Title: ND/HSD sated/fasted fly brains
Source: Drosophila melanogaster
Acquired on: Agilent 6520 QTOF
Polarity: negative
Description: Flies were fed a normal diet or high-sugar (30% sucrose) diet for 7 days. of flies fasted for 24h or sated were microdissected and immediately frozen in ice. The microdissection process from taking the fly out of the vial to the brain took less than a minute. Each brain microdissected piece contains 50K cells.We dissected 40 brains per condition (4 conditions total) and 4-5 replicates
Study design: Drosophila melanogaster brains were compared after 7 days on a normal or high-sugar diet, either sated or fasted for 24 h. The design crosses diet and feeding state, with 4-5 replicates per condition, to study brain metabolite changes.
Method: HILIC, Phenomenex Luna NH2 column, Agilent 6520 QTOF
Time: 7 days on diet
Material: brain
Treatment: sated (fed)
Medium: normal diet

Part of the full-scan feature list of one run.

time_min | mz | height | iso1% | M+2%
19.86 | 198.918 | 1.2e4 | - | -
19.86 | 352.860 | 4.6e3 | - | -
19.86 | 454.829 | 3.8e3 | - | -
19.88 | 216.928 | 2.7e4 | - | -
19.88 | 96.970 | 7.2e3 | - | -
19.91 | 412.880 | 4.8e3 | - | -
19.93 | 174.947 | 4.2e4 | - | -
19.93 | 176.937 | 2.5e4 | - | -
19.93 | 314.900 | 2.3e4 | - | -
19.93 | 334.879 | 1.6e4 | - | -
19.93 | 436.822 | 5.8e3 | 13 | -
19.93 | 434.858 | 5.6e3 | - | -
19.95 | 414.845 | 5.4e3 | - | -
19.95 | 450.836 | 5.2e3 | - | -
19.96 | 254.914 | 1.2e4 | - | -
19.96 | 356.854 | 5.9e3 | - | -
20.03 | 194.946 | 2.5e4 | - | -
20.06 | 236.903 | 2.0e4 | - | -
20.10 | 1040.039 | 7.7e3 | - | -
20.15 | 434.845 | 4.7e3 | - | -
20.16 | 330.882 | 9.5e3 | - | -
20.18 | 296.872 | 9.6e3 | - | -
20.20 | 394.845 | 5.2e3 | 14 | -
20.28 | 232.904 | 9.7e3 | - | -
20.35 | 434.832 | 5.1e3 | - | -
20.43 | 314.889 | 1.5e4 | - | -
20.55 | 78.960 | 3.8e3 | - | -
20.58 | 252.924 | 1.1e4 | - | -
20.58 | 374.847 | 8.1e3 | 16 | -
20.58 | 434.817 | 6.8e3 | - | -
20.61 | 234.913 | 2.2e4 | - | -
20.61 | 312.890 | 1.6e4 | 14 | -
20.61 | 294.882 | 7.4e3 | - | -
20.61 | 390.867 | 5.9e3 | 20 | -
20.61 | 372.853 | 5.7e3 | 27 | -
20.63 | 291.083 | 8.1e3 | 12 | -
20.73 | 121.030 | 2.2e5 | 7 | 1
20.73 | 165.019 | 1.8e5 | 9 | 1
20.73 | 77.040 | 1.3e4 | 9 | -
20.75 | 187.000 | 5.2e3 | 13 | -
20.76 | 611.144 | 2.7e4 | 27 | 15
20.76 | 633.126 | 4.9e3 | 29 | -
20.78 | 362.051 | 1.1e4 | 15 | -
20.78 | 194.905 | 4.3e3 | - | -
20.80 | 272.880 | 6.7e3 | - | -
21.08 | 347.040 | 1.2e4 | 13 | -
21.45 | 173.956 | 3.9e3 | - | -
21.60 | 174.954 | 8.9e3 | - | -
21.60 | 194.939 | 5.2e3 | - | -
21.60 | 116.963 | 4.3e3 | - | -
21.65 | 205.035 | 7.2e3 | 9 | -
21.66 | 191.020 | 2.7e4 | 9 | -
21.68 | 197.040 | 9.7e4 | - | -
21.68 | 116.026 | 1.5e4 | - | -
21.68 | 378.990 | 7.4e3 | 14 | 14
21.70 | 301.013 | 6.4e3 | 10 | 7
21.76 | 1040.039 | 8.3e3 | 23 | -
22.73 | 426.022 | 2.4e4 | 14 | 4
22.73 | 441.041 | 9.6e3 | - | -
22.75 | 448.004 | 3.8e3 | 17 | -
24.03 | 1040.040 | 1.1e4 | 26 | -
24.46 | 414.873 | 4.0e3 | - | -
24.65 | 234.919 | 5.4e3 | 12 | -
24.70 | 412.823 | 3.6e3 | - | -
25.21 | 234.921 | 4.6e3 | - | -
25.28 | 1040.036 | 1.5e4 | 24 | -
25.28 | 806.986 | 3.7e3 | - | -
25.63 | 1040.037 | 1.3e4 | 27 | -
26.19 | 1040.042 | 1.6e4 | 26 | 5
26.36 | 194.939 | 5.3e3 | - | -
26.38 | 234.920 | 5.8e3 | - | -
26.38 | 156.947 | 5.3e3 | - | -
26.54 | 1040.041 | 1.2e4 | 22 | -
26.68 | 1040.038 | 1.1e4 | 25 | -
26.96 | 476.840 | 4.6e3 | - | -
26.98 | 173.958 | 9.1e3 | - | -
26.98 | 578.816 | 4.3e3 | - | -
26.99 | 136.937 | 1.4e4 | - | -
27.03 | 414.873 | 5.7e3 | - | -
27.04 | 534.809 | 6.7e3 | - | -
27.04 | 440.872 | 4.5e3 | - | -
27.06 | 232.925 | 2.8e4 | - | -
27.06 | 395.868 | 5.5e3 | - | -
27.08 | 154.948 | 5.7e4 | - | -
27.08 | 233.925 | 4.6e3 | - | -
27.09 | 172.958 | 7.7e4 | - | -
27.09 | 336.899 | 3.4e4 | - | -
27.09 | 258.921 | 1.0e4 | - | -
27.09 | 155.947 | 6.3e3 | - | -
27.09 | 412.825 | 4.8e3 | - | -
27.09 | 274.881 | 4.5e3 | 22 | -
27.11 | 396.865 | 2.2e4 | - | -
27.11 | 292.892 | 2.0e4 | 25 | -
27.11 | 335.902 | 8.4e3 | - | -
27.11 | 398.863 | 5.5e3 | 26 | -
27.13 | 518.849 | 4.6e3 | - | -
27.14 | 474.842 | 1.6e4 | - | -
27.14 | 225.011 | 9.2e3 | 21 | -
27.14 | 337.898 | 8.2e3 | - | -
27.14 | 456.832 | 5.7e3 | - | -
